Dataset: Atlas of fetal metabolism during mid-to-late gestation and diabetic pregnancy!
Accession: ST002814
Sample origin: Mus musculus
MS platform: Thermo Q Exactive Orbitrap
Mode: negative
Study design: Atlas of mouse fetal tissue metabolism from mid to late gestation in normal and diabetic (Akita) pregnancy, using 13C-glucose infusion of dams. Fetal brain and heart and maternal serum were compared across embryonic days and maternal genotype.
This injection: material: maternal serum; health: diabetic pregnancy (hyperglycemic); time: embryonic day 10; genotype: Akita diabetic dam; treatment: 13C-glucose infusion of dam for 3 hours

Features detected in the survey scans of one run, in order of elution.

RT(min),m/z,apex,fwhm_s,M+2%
4.50,185.055,3.0e4,39,-
4.50,208.933,2.9e4,35,-
4.50,130.075,2.8e4,26,-
4.50,252.959,2.4e4,13,-
4.55,207.076,1.4e5,19,-
4.55,304.051,1.4e5,19,-
4.55,324.165,1.1e5,16,-
4.55,243.122,1.0e5,29,-
4.55,230.113,8.3e4,29,-
4.55,213.112,5.9e4,39,-
4.55,181.016,5.5e4,16,-
4.55,170.078,5.1e4,22,-
4.55,347.109,4.7e4,32,-
4.55,79.955,4.3e4,63,-
4.55,226.074,4.3e4,19,-
4.55,174.076,4.1e4,99,-
4.55,166.060,3.7e4,42,-
4.55,232.923,3.4e4,93,-
4.55,283.162,3.1e4,19,-
4.55,217.051,3.1e4,13,-
4.55,145.012,3.0e4,29,-
4.55,214.069,2.9e4,32,-
4.55,244.118,2.8e4,83,-
4.55,107.049,2.4e4,38,-
4.55,122.071,2.3e4,22,-
4.55,260.128,2.2e4,29,-
4.55,167.064,2.2e4,26,-
4.61,89.020,2.8e5,9,-
4.61,197.020,1.7e5,23,-
4.61,270.101,1.2e5,29,-
4.61,74.023,1.1e5,26,-
4.61,161.044,1.1e5,50,-
4.61,348.089,1.0e5,29,-
4.61,130.091,9.5e4,29,-
4.61,115.002,8.4e4,22,-
4.61,393.070,6.4e4,29,-
4.61,131.083,5.3e4,32,-
4.61,286.089,4.1e4,26,-
4.61,167.052,2.3e4,171,-
4.61,197.956,2.2e4,38,-
4.61,160.948,2.1e4,47,-
4.61,276.090,2.0e4,23,-
4.61,169.121,1.8e4,22,-
4.66,160.096,2.2e5,29,-
4.66,264.108,2.0e5,29,-
4.66,130.102,1.5e5,35,-
4.66,217.081,1.1e5,32,-
4.66,149.044,1.0e5,19,-
4.66,144.974,9.0e4,51,-
4.66,130.081,8.9e4,32,-
4.66,301.999,8.0e4,16,-
4.66,130.082,7.9e4,22,-
4.66,159.028,7.0e4,32,-
4.66,291.039,6.9e4,29,-
4.66,306.056,6.1e4,64,-
4.66,103.002,5.4e4,29,-
4.66,308.072,5.3e4,42,-
4.66,151.005,4.2e4,26,-
4.66,142.994,3.9e4,29,-
4.66,169.016,3.3e4,16,-
4.66,165.030,2.7e4,35,-
4.66,177.032,2.5e4,44,-
4.66,131.044,2.5e4,19,-
4.66,94.991,2.4e4,82,-
4.66,183.101,1.7e4,28,-
4.71,202.107,2.2e5,32,-
4.71,158.117,1.9e5,29,-
4.71,130.126,1.2e5,26,-
4.71,148.006,5.4e4,26,-
4.71,220.117,3.7e4,26,-
4.71,231.097,3.5e4,29,-
4.71,200.102,3.3e4,32,-
4.71,154.060,2.5e4,48,-
4.77,183.029,1.0e5,22,-
4.77,259.067,4.9e4,16,-
4.77,181.035,3.6e4,25,-
4.77,218.085,3.5e4,29,-
4.77,220.091,3.5e4,29,-
4.77,150.015,3.2e4,22,-
4.77,293.109,3.0e4,10,-
4.77,256.066,2.7e4,13,-
4.77,298.076,2.7e4,22,-
4.77,134.971,2.2e4,45,-
4.77,339.121,2.0e4,19,-
4.82,182.898,9.2e4,58,-
4.82,373.090,8.2e4,22,-
4.82,251.030,5.9e4,16,-
4.82,236.003,5.8e4,41,-
4.82,444.196,4.1e4,28,-
4.82,213.011,4.0e4,16,-
4.82,133.050,3.9e4,29,-
4.82,280.077,3.4e4,13,-
4.82,123.987,3.2e4,19,-
4.82,339.925,3.0e4,19,-
4.82,166.109,2.6e4,38,-
4.82,220.935,2.0e4,38,-
4.87,310.095,2.0e5,34,19
4.87,273.075,1.7e5,25,-
4.87,112.022,1.0e5,25,-
4.87,300.119,8.2e4,25,-
